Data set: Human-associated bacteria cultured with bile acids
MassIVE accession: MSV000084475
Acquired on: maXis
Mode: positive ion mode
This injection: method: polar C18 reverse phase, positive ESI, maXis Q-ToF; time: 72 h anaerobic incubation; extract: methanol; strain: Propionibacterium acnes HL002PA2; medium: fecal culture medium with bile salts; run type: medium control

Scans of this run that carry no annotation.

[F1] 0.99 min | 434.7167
Ion m/z | 84.080 | 129.102 | 136.063 | 152.059 | 155.080 | 170.081 | 171.076 | 187.026 | 188.102 | 214.128 | 244.131 | 299.164 | 302.111 | 427.239
Relative | 82 | 80 | 66 | 63 | 56 | 97 | 59 | 60 | 54 | 68 | 97 | 52 | 58 | 100

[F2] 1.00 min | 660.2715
Ion m/z | 97.028 | 115.041 | 152.057 | 200.128 | 211.060 | 218.136 | 228.119 | 246.134 | 247.134 | 264.143 | 396.187 | 510.221 | 596.267 | 642.270
Relative | 9 | 11 | 15 | 23 | 17 | 9 | 14 | 100 | 18 | 9 | 7 | 9 | 8 | 10

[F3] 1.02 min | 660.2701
Ion m/z | 97.031 | 133.050 | 136.062 | 152.056 | 164.113 | 200.129 | 218.138 | 228.124 | 229.074 | 246.133 | 247.138 | 339.072 | 378.174 | 510.220
Relative | 18 | 7 | 8 | 20 | 8 | 13 | 13 | 11 | 9 | 100 | 20 | 6 | 7 | 9

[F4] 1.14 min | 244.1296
Ion m/z | 84.082 | 85.039 | 86.097 | 110.024 | 110.071 | 113.071 | 113.107 | 115.084 | 124.039 | 129.102 | 141.102 | 166.086 | 198.126 | 244.127
Relative | 100 | 30 | 84 | 75 | 35 | 33 | 59 | 39 | 33 | 42 | 71 | 67 | 34 | 72

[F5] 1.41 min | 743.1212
Ion m/z | 105.072 | 122.097 | 123.085 | 298.031 | 434.379 | 466.198 | 477.192 | 534.503 | 540.973 | 588.279 | 621.939 | 622.034 | 623.028 | 627.555
Relative | 17 | 31 | 8 | 6 | 6 | 7 | 8 | 7 | 7 | 6 | 8 | 100 | 20 | 6

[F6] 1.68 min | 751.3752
Ion m/z | 301.183 | 321.021 | 326.091 | 441.987 | 448.235 | 451.195 | 465.440 | 494.989 | 508.180 | 528.172 | 579.464 | 580.107 | 713.195 | 751.372
Relative | 41 | 12 | 12 | 15 | 13 | 12 | 13 | 13 | 14 | 12 | 13 | 13 | 15 | 100

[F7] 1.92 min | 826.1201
Ion m/z | 188.071 | 189.077 | 205.098 | 540.007 | 621.918 | 622.028 | 623.035 | 677.943
Relative | 47 | 9 | 21 | 3 | 4 | 100 | 15 | 4

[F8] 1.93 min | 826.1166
Ion m/z | 188.070 | 189.073 | 205.096 | 622.029 | 623.035 | 624.052
Relative | 38 | 6 | 12 | 100 | 14 | 6

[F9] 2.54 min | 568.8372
Ion m/z | 86.098 | 129.101 | 133.061 | 213.088 | 215.137 | 226.119 | 229.155 | 230.114 | 231.119 | 243.132 | 286.176 | 339.194 | 399.223 | 468.246
Relative | 12 | 10 | 9 | 13 | 11 | 12 | 23 | 100 | 18 | 12 | 12 | 10 | 37 | 35

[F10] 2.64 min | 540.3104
Ion m/z | 86.098 | 120.079 | 171.076 | 183.148 | 186.123 | 200.141 | 212.101 | 213.126 | 215.137 | 217.128 | 229.154 | 316.188 | 358.200 | 426.271
Relative | 29 | 28 | 24 | 22 | 25 | 49 | 21 | 20 | 100 | 23 | 27 | 23 | 22 | 23

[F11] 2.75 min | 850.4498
Ion m/z | 129.101 | 183.150 | 211.145 | 230.116 | 337.190 | 365.188 | 415.240 | 422.201 | 423.203 | 535.287 | 582.805 | 583.309 | 644.008 | 847.918
Relative | 22 | 29 | 28 | 18 | 42 | 19 | 21 | 100 | 30 | 47 | 38 | 23 | 19 | 20

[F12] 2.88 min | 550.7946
Ion m/z | 86.098 | 102.053 | 133.064 | 136.076 | 183.152 | 213.084 | 230.111 | 231.117 | 252.138 | 299.170 | 337.222 | 365.225 | 378.897 | 435.760
Relative | 11 | 11 | 10 | 10 | 14 | 8 | 100 | 18 | 9 | 9 | 37 | 11 | 10 | 9

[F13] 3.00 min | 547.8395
Ion m/z | 86.096 | 118.088 | 165.112 | 211.145 | 226.134 | 231.173 | 240.154 | 315.204 | 362.221 | 362.719 | 376.217 | 376.721 | 378.219 | 429.672
Relative | 75 | 34 | 17 | 21 | 12 | 32 | 23 | 19 | 29 | 34 | 100 | 50 | 12 | 13

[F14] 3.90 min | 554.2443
Ion m/z | 86.098 | 197.160 | 246.163 | 251.089 | 337.254 | 411.053 | 448.780 | 468.243 | 495.213 | 500.195 | 518.218 | 536.239 | 537.243 | 554.245
Relative | 4 | 4 | 4 | 3 | 3 | 3 | 4 | 4 | 4 | 3 | 3 | 18 | 6 | 100

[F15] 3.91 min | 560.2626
Ion m/z | 104.111 | 129.103 | 136.077 | 148.060 | 279.173 | 287.185 | 330.170 | 370.908 | 444.435 | 524.248 | 525.243 | 548.303 | 558.230 | 560.261
Relative | 4 | 10 | 4 | 3 | 3 | 2 | 4 | 3 | 3 | 3 | 2 | 3 | 4 | 100

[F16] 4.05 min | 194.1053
Ion m/z | 84.959 | 98.988 | 105.070 | 105.965 | 107.049 | 108.051 | 109.027 | 113.939 | 123.965 | 133.064 | 135.044 | 146.100 | 153.021 | 164.127
Relative | 8 | 12 | 10 | 8 | 62 | 7 | 8 | 6 | 7 | 7 | 100 | 8 | 8 | 8

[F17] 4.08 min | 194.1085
Ion m/z | 77.040 | 81.075 | 107.049 | 108.051 | 109.956 | 116.998 | 123.048 | 135.044 | 136.051 | 146.082 | 165.098 | 166.094 | 175.071 | 180.938
Relative | 7 | 7 | 77 | 5 | 6 | 8 | 10 | 100 | 14 | 5 | 4 | 10 | 6 | 7

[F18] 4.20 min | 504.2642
Ion m/z | 120.081 | 188.921 | 192.940 | 200.086 | 267.166 | 304.910 | 373.860 | 392.820 | 435.928 | 468.251 | 486.250 | 486.763 | 487.265 | 504.259
Relative | 4 | 4 | 4 | 5 | 4 | 4 | 4 | 4 | 6 | 7 | 8 | 5 | 8 | 100

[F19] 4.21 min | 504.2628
Ion m/z | 100.951 | 149.017 | 188.021 | 216.083 | 234.234 | 284.020 | 410.875 | 422.250 | 440.252 | 442.271 | 480.189 | 486.256 | 487.258 | 504.262
Relative | 7 | 7 | 6 | 6 | 8 | 7 | 7 | 8 | 7 | 11 | 10 | 20 | 8 | 100

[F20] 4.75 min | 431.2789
Ion m/z | 90.978 | 118.065 | 120.080 | 120.986 | 201.023 | 216.907 | 218.099 | 225.177 | 272.823 | 284.934 | 321.039 | 362.879 | 429.264 | 431.276
Relative | 9 | 5 | 5 | 5 | 4 | 4 | 5 | 4 | 5 | 4 | 4 | 4 | 20 | 100

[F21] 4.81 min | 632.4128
Ion m/z | 337.252 | 355.263 | 356.268 | 357.270 | 373.273 | 374.275 | 431.277 | 432.279 | 437.277 | 447.241 | 448.247 | 465.253 | 466.256 | 483.260
Relative | 5 | 100 | 26 | 3 | 21 | 4 | 20 | 4 | 3 | 19 | 4 | 26 | 5 | 6

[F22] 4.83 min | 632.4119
Ion m/z | 355.263 | 356.265 | 357.270 | 373.274 | 374.272 | 431.277 | 432.280 | 447.240 | 448.241 | 465.253 | 466.254 | 483.266
Relative | 100 | 24 | 4 | 23 | 6 | 22 | 7 | 16 | 3 | 30 | 6 | 7

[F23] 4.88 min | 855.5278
Ion m/z | 120.083 | 181.096 | 341.160 | 414.300 | 431.272 | 447.235 | 448.257 | 453.257 | 465.253 | 466.257 | 483.259 | 584.301 | 651.371 | 855.534
Relative | 10 | 9 | 9 | 17 | 19 | 29 | 10 | 16 | 65 | 14 | 15 | 12 | 16 | 100

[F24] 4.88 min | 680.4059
Ion m/z | 355.261 | 356.267 | 357.265 | 373.273 | 374.279 | 391.289 | 419.263 | 428.262 | 447.274 | 465.254 | 483.261 | 605.401 | 632.415 | 651.879
Relative | 100 | 18 | 5 | 26 | 16 | 4 | 6 | 4 | 4 | 18 | 4 | 5 | 6 | 9

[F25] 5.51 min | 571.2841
Ion m/z | 133.089 | 234.934 | 285.898 | 288.874 | 300.897 | 302.898 | 303.127 | 364.916 | 425.245 | 437.195 | 438.202 | 441.292 | 461.907 | 489.171
Relative | 13 | 13 | 12 | 10 | 9 | 12 | 12 | 11 | 12 | 100 | 24 | 10 | 10 | 9

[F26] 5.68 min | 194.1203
Ion m/z | 77.040 | 84.963 | 85.947 | 105.072 | 107.050 | 124.110 | 132.926 | 134.942 | 135.045 | 136.050 | 142.020 | 147.000 | 163.041 | 194.123
Relative | 7 | 9 | 7 | 8 | 95 | 6 | 7 | 7 | 100 | 18 | 7 | 10 | 7 | 11

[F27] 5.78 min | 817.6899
Ion m/z | 86.094 | 184.074 | 185.079 | 194.933 | 207.914 | 226.953 | 246.869 | 264.929 | 318.871 | 362.872 | 522.838 | 544.844 | 553.830 | 815.685
Relative | 13 | 100 | 12 | 10 | 7 | 16 | 8 | 10 | 11 | 8 | 8 | 8 | 7 | 9

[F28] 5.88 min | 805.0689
Ion m/z | 357.280 | 415.282 | 416.286 | 433.293 | 434.294
Relative | 4 | 100 | 23 | 16 | 4

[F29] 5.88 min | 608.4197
Ion m/z | 135.119 | 215.177 | 247.168 | 321.255 | 339.270 | 357.279 | 358.283 | 413.237 | 431.245 | 432.254 | 449.255 | 450.259 | 467.268 | 468.269
Relative | 7 | 4 | 4 | 4 | 5 | 100 | 24 | 3 | 14 | 4 | 19 | 5 | 11 | 4

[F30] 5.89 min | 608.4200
Ion m/z | 195.135 | 339.268 | 357.279 | 358.282 | 359.281 | 394.262 | 403.270 | 412.275 | 413.234 | 431.248 | 432.251 | 449.257 | 450.267 | 467.270
Relative | 4 | 5 | 100 | 32 | 6 | 6 | 4 | 5 | 4 | 19 | 7 | 28 | 6 | 14

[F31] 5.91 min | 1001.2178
Ion m/z | 357.276 | 358.281 | 421.789 | 599.417 | 608.419 | 608.921 | 609.421 | 609.922 | 610.911 | 823.533
Relative | 13 | 3 | 4 | 5 | 100 | 71 | 30 | 11 | 3 | 5

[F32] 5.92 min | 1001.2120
Ion m/z | 357.279 | 358.279 | 375.288 | 599.411 | 599.920 | 608.418 | 608.922 | 609.421 | 609.926 | 610.422 | 823.539 | 824.540
Relative | 14 | 4 | 5 | 7 | 4 | 100 | 83 | 33 | 13 | 6 | 11 | 7

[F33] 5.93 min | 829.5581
Ion m/z | 415.282 | 437.195 | 437.264 | 438.193 | 438.267 | 439.272 | 455.280 | 829.558
Relative | 12 | 40 | 100 | 6 | 32 | 4 | 4 | 20

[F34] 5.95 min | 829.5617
Ion m/z | 184.074 | 415.282 | 437.198 | 437.264 | 438.193 | 438.270 | 439.268 | 829.554
Relative | 4 | 8 | 11 | 100 | 5 | 30 | 7 | 7

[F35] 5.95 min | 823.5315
Ion m/z | 273.102 | 416.282 | 431.245 | 431.297 | 432.254 | 437.265 | 438.262 | 449.259 | 450.256 | 467.267 | 468.283 | 609.384 | 629.388 | 823.537
Relative | 9 | 11 | 35 | 17 | 18 | 66 | 9 | 62 | 12 | 49 | 23 | 10 | 10 | 100

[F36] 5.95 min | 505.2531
Ion m/z | 109.102 | 114.061 | 121.102 | 145.103 | 318.894 | 362.078 | 413.237 | 419.285 | 427.219 | 437.266 | 438.264 | 449.265 | 457.269 | 467.262
Relative | 8 | 9 | 13 | 9 | 8 | 9 | 12 | 8 | 9 | 100 | 39 | 16 | 8 | 8

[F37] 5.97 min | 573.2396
Ion m/z | 163.020 | 186.945 | 201.956 | 229.130 | 249.043 | 287.065 | 342.194 | 363.192 | 433.255 | 437.266 | 438.266 | 455.266 | 495.143 | 505.247
Relative | 6 | 8 | 6 | 7 | 8 | 13 | 7 | 8 | 7 | 100 | 34 | 12 | 8 | 8

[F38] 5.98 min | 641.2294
Ion m/z | 174.951 | 235.147 | 259.098 | 264.933 | 415.282 | 437.262 | 438.271 | 439.289 | 473.239 | 473.791 | 505.156 | 505.254 | 506.262 | 573.240
Relative | 11 | 10 | 11 | 13 | 12 | 100 | 28 | 10 | 11 | 11 | 10 | 39 | 31 | 30

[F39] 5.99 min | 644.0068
Ion m/z | 90.975 | 264.871 | 357.282 | 359.147 | 378.968 | 394.904 | 398.903 | 437.269 | 438.277 | 466.823 | 505.246 | 573.236 | 641.381 | 644.007
Relative | 14 | 7 | 9 | 9 | 7 | 8 | 8 | 100 | 17 | 8 | 29 | 20 | 8 | 12

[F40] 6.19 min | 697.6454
Ion m/z | 125.004 | 158.961 | 217.122 | 226.894 | 226.946 | 287.025 | 288.923 | 360.327 | 361.329 | 371.936 | 424.741 | 487.192 | 565.005 | 612.981
Relative | 9 | 7 | 9 | 7 | 15 | 7 | 11 | 100 | 12 | 7 | 7 | 8 | 15 | 8

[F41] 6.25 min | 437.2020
Ion m/z | 114.052 | 115.079 | 144.073 | 159.118 | 175.967 | 241.103 | 245.846 | 283.262 | 300.291 | 303.115 | 334.099 | 341.206 | 381.331 | 389.225
Relative | 18 | 27 | 21 | 19 | 21 | 18 | 19 | 100 | 23 | 17 | 17 | 19 | 23 | 22

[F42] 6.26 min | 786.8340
Ion m/z | 84.048 | 125.001 | 184.074 | 200.950 | 226.951 | 251.203 | 320.927 | 378.922 | 407.192 | 462.902 | 537.275 | 603.532 | 605.562 | 697.039
Relative | 6 | 11 | 100 | 6 | 11 | 4 | 6 | 7 | 5 | 6 | 4 | 6 | 5 | 4

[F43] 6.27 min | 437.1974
Ion m/z | 155.082 | 164.922 | 173.048 | 252.878 | 254.893 | 269.964 | 373.212 | 391.297 | 399.796 | 426.823 | 432.115 | 433.933 | 434.278 | 437.192
Relative | 10 | 9 | 13 | 10 | 7 | 10 | 9 | 8 | 9 | 13 | 8 | 8 | 12 | 100

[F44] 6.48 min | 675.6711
Ion m/z | 114.094 | 128.952 | 158.965 | 200.952 | 264.925 | 303.306 | 321.322 | 322.319 | 335.132 | 336.128 | 336.926 | 338.343 | 339.341 | 352.843
Relative | 8 | 8 | 11 | 100 | 16 | 12 | 13 | 10 | 9 | 12 | 28 | 16 | 18 | 8

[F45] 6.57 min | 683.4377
Ion m/z | 80.947 | 158.961 | 184.077 | 184.887 | 200.956 | 224.067 | 287.985 | 310.930 | 348.041 | 356.081 | 446.883 | 452.751 | 549.053 | 683.438
Relative | 8 | 9 | 9 | 13 | 12 | 8 | 8 | 8 | 9 | 11 | 10 | 10 | 9 | 100

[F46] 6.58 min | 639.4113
Ion m/z | 200.950 | 216.937 | 221.171 | 227.962 | 232.909 | 242.848 | 301.146 | 311.312 | 343.889 | 369.158 | 375.195 | 437.268 | 560.893 | 639.404
Relative | 23 | 13 | 10 | 11 | 12 | 10 | 14 | 12 | 12 | 17 | 12 | 10 | 10 | 100

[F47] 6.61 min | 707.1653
Ion m/z | 125.000 | 162.939 | 174.953 | 184.073 | 200.955 | 226.952 | 242.941 | 371.133 | 437.210 | 439.334 | 460.175 | 606.562 | 703.450 | 707.164
Relative | 11 | 6 | 8 | 100 | 19 | 10 | 6 | 6 | 8 | 6 | 7 | 8 | 7 | 31

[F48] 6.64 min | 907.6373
Ion m/z | 226.949 | 336.929 | 362.929 | 430.910 | 653.597 | 654.610 | 657.593 | 780.590 | 781.590 | 837.692 | 838.682 | 839.656 | 840.663 | 841.668
Relative | 49 | 19 | 29 | 19 | 16 | 13 | 31 | 85 | 25 | 26 | 13 | 100 | 47 | 13

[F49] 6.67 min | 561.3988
Ion m/z | 90.997 | 124.047 | 225.106 | 226.957 | 241.121 | 242.848 | 245.152 | 252.260 | 282.283 | 303.147 | 357.250 | 358.900 | 394.224 | 561.392
Relative | 10 | 13 | 13 | 27 | 10 | 8 | 11 | 9 | 8 | 8 | 9 | 8 | 9 | 100

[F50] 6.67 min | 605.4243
Ion m/z | 90.982 | 175.956 | 200.952 | 204.929 | 232.902 | 246.003 | 264.917 | 284.844 | 291.166 | 336.926 | 378.959 | 517.324 | 603.379 | 605.427
Relative | 7 | 8 | 100 | 9 | 7 | 9 | 8 | 8 | 7 | 21 | 14 | 7 | 9 | 58

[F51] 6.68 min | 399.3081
Ion m/z | 86.098 | 128.952 | 137.056 | 137.131 | 149.130 | 155.110 | 180.024 | 180.178 | 184.073 | 184.169 | 184.884 | 287.125 | 397.211 | 399.305
Relative | 11 | 8 | 8 | 9 | 11 | 10 | 17 | 10 | 15 | 13 | 8 | 8 | 7 | 100

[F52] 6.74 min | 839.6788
Ion m/z | 86.096 | 146.982 | 184.072 | 226.951 | 430.906 | 652.600 | 654.621 | 656.593 | 657.598 | 658.598 | 778.614 | 780.589 | 781.590 | 782.595
Relative | 16 | 17 | 61 | 30 | 9 | 13 | 12 | 100 | 46 | 12 | 13 | 92 | 51 | 19

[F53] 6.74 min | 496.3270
Ion m/z | 83.061 | 90.977 | 125.095 | 137.058 | 158.963 | 184.891 | 226.952 | 270.268 | 294.957 | 428.983 | 451.141 | 453.264 | 493.969 | 494.210
Relative | 22 | 47 | 6 | 7 | 54 | 8 | 100 | 4 | 5 | 5 | 7 | 4 | 7 | 5

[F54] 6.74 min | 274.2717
Ion m/z | 95.084 | 100.076 | 106.088 | 111.113 | 125.088 | 212.233 | 227.176 | 230.139 | 231.140 | 254.247 | 256.269 | 272.318
Relative | 43 | 100 | 91 | 57 | 61 | 42 | 49 | 100 | 57 | 81 | 96 | 46

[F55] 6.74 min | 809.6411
Ion m/z | 86.097 | 146.980 | 184.073 | 185.076 | 200.952 | 226.950 | 336.856 | 404.916 | 626.582 | 627.541 | 628.604 | 673.622 | 750.573 | 751.580
Relative | 8 | 4 | 100 | 9 | 5 | 4 | 4 | 4 | 23 | 3 | 3 | 4 | 19 | 6

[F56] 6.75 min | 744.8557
Ion m/z | 117.090 | 184.074 | 195.172 | 200.952 | 226.951 | 270.989 | 283.266 | 336.924 | 391.279 | 404.919 | 473.828 | 591.383 | 603.536 | 611.397
Relative | 8 | 36 | 6 | 100 | 17 | 8 | 7 | 36 | 8 | 21 | 8 | 7 | 9 | 8

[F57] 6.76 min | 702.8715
Ion m/z | 86.095 | 158.963 | 184.073 | 185.078 | 216.925 | 226.952 | 227.947 | 294.866 | 295.864 | 362.850 | 362.920 | 363.940 | 606.548 | 699.457
Relative | 7 | 15 | 71 | 9 | 6 | 100 | 10 | 9 | 10 | 16 | 12 | 12 | 8 | 7

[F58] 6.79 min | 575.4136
Ion m/z | 158.962 | 165.095 | 200.953 | 346.785 | 347.190 | 359.254 | 378.130 | 437.187 | 437.259 | 438.199 | 572.049 | 573.136 | 573.496 | 575.413
Relative | 7 | 5 | 9 | 11 | 4 | 4 | 6 | 7 | 9 | 4 | 4 | 5 | 7 | 100

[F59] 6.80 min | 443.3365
Ion m/z | 80.949 | 147.066 | 175.034 | 175.151 | 279.057 | 315.120 | 341.032 | 352.948 | 359.025 | 375.232 | 377.246 | 441.242 | 441.327 | 443.338
Relative | 7 | 7 | 6 | 5 | 5 | 6 | 7 | 12 | 5 | 7 | 5 | 6 | 6 | 100

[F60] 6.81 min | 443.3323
Ion m/z | 107.969 | 128.956 | 133.085 | 149.045 | 171.021 | 221.005 | 240.846 | 262.865 | 368.343 | 377.302 | 404.224 | 440.195 | 441.221 | 443.336
Relative | 5 | 11 | 5 | 10 | 7 | 6 | 7 | 7 | 6 | 7 | 5 | 4 | 5 | 100

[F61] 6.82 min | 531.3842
Ion m/z | 85.099 | 92.057 | 122.083 | 158.961 | 200.952 | 226.944 | 283.262 | 283.903 | 284.269 | 285.272 | 311.289 | 417.401 | 529.383 | 531.387
Relative | 9 | 8 | 10 | 16 | 17 | 17 | 100 | 13 | 31 | 9 | 15 | 9 | 8 | 87

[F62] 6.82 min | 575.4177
Ion m/z | 97.063 | 158.966 | 177.002 | 200.951 | 236.152 | 262.866 | 324.287 | 396.252 | 437.270 | 505.228 | 572.385 | 573.400 | 573.463 | 575.418
Relative | 6 | 7 | 6 | 16 | 5 | 6 | 6 | 6 | 8 | 6 | 6 | 10 | 5 | 100

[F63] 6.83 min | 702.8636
Ion m/z | 90.978 | 146.980 | 158.963 | 174.952 | 175.154 | 184.074 | 226.952 | 227.949 | 228.954 | 294.933 | 362.922 | 382.334 | 430.845 | 699.425
Relative | 8 | 6 | 21 | 5 | 5 | 43 | 100 | 7 | 6 | 8 | 19 | 6 | 5 | 4

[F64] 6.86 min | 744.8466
Ion m/z | 95.087 | 184.073 | 200.951 | 201.954 | 226.953 | 336.928 | 353.253 | 377.249 | 404.844 | 404.912 | 472.916 | 590.087 | 604.545 | 605.561
Relative | 8 | 24 | 100 | 10 | 22 | 49 | 9 | 10 | 12 | 10 | 10 | 8 | 8 | 12

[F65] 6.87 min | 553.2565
Ion m/z | 90.976 | 109.076 | 147.004 | 158.961 | 216.922 | 226.953 | 285.106 | 310.304 | 311.297 | 412.402 | 419.184 | 550.626 | 551.632 | 553.257
Relative | 6 | 2 | 2 | 2 | 3 | 3 | 3 | 3 | 3 | 2 | 8 | 16 | 9 | 100

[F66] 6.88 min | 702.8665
Ion m/z | 90.976 | 158.965 | 184.073 | 184.883 | 200.950 | 216.925 | 226.952 | 227.956 | 294.873 | 294.934 | 296.944 | 362.923 | 363.870 | 434.918
Relative | 16 | 26 | 77 | 5 | 7 | 6 | 100 | 16 | 8 | 8 | 6 | 20 | 5 | 5

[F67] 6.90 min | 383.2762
Ion m/z | 145.105 | 165.111 | 173.114 | 178.127 | 207.100 | 222.152 | 223.093 | 315.145 | 324.101 | 381.174 | 381.243 | 381.358 | 381.395 | 383.277
Relative | 5 | 6 | 6 | 6 | 8 | 7 | 6 | 6 | 6 | 6 | 6 | 7 | 6 | 100

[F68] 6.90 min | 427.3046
Ion m/z | 90.957 | 90.977 | 96.078 | 128.956 | 156.986 | 158.963 | 169.043 | 190.014 | 222.998 | 226.954 | 315.120 | 357.141 | 425.281 | 427.303
Relative | 5 | 100 | 7 | 7 | 6 | 64 | 6 | 7 | 7 | 12 | 8 | 6 | 10 | 97

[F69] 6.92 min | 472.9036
Ion m/z | 154.121 | 158.963 | 159.966 | 200.953 | 202.982 | 203.067 | 318.862 | 361.230 | 390.221 | 392.950 | 407.229 | 470.274 | 470.325 | 471.331
Relative | 10 | 22 | 9 | 100 | 13 | 9 | 9 | 9 | 9 | 9 | 15 | 9 | 32 | 87

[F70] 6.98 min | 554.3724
Ion m/z | 90.977 | 158.967 | 184.885 | 226.952 | 283.269 | 311.299 | 313.179 | 314.183 | 410.238 | 550.630 | 551.345 | 551.634 | 552.636 | 554.373
Relative | 18 | 22 | 15 | 49 | 18 | 33 | 21 | 13 | 15 | 16 | 21 | 76 | 28 | 100

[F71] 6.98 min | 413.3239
Ion m/z | 91.051 | 119.081 | 125.975 | 144.041 | 182.109 | 184.076 | 298.283 | 343.213 | 344.267 | 354.137 | 363.078 | 411.264 | 411.297 | 413.325
Relative | 7 | 4 | 7 | 8 | 7 | 12 | 9 | 7 | 6 | 5 | 5 | 4 | 6 | 100

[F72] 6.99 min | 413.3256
Ion m/z | 80.947 | 105.071 | 119.090 | 184.073 | 249.157 | 264.281 | 299.276 | 336.303 | 343.030 | 371.159 | 389.189 | 408.018 | 411.373 | 413.324
Relative | 8 | 9 | 8 | 6 | 10 | 6 | 4 | 6 | 5 | 6 | 5 | 5 | 6 | 100

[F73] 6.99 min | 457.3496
Ion m/z | 102.062 | 164.927 | 181.122 | 184.888 | 184.982 | 185.883 | 190.896 | 202.966 | 203.029 | 252.870 | 373.267 | 402.280 | 437.232 | 457.352
Relative | 6 | 5 | 4 | 19 | 5 | 12 | 5 | 4 | 6 | 10 | 4 | 3 | 3 | 100

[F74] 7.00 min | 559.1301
Ion m/z | 81.073 | 158.963 | 216.913 | 221.039 | 226.951 | 283.265 | 284.264 | 311.293 | 312.304 | 313.302 | 357.150 | 359.212 | 375.166 | 559.132
Relative | 10 | 11 | 5 | 5 | 15 | 23 | 8 | 50 | 8 | 5 | 22 | 7 | 10 | 100

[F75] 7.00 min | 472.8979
Ion m/z | 88.053 | 90.978 | 149.057 | 158.967 | 172.114 | 200.951 | 279.171 | 285.137 | 361.151 | 415.302 | 437.264 | 471.251 | 471.327 | 471.362
Relative | 8 | 11 | 7 | 10 | 7 | 100 | 8 | 10 | 10 | 8 | 8 | 8 | 19 | 13

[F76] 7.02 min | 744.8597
Ion m/z | 83.061 | 158.969 | 174.955 | 184.072 | 200.953 | 226.951 | 336.929 | 337.931 | 404.918 | 472.902 | 499.156 | 605.548 | 676.472 | 741.393
Relative | 16 | 13 | 9 | 26 | 100 | 25 | 65 | 10 | 8 | 15 | 9 | 14 | 8 | 9
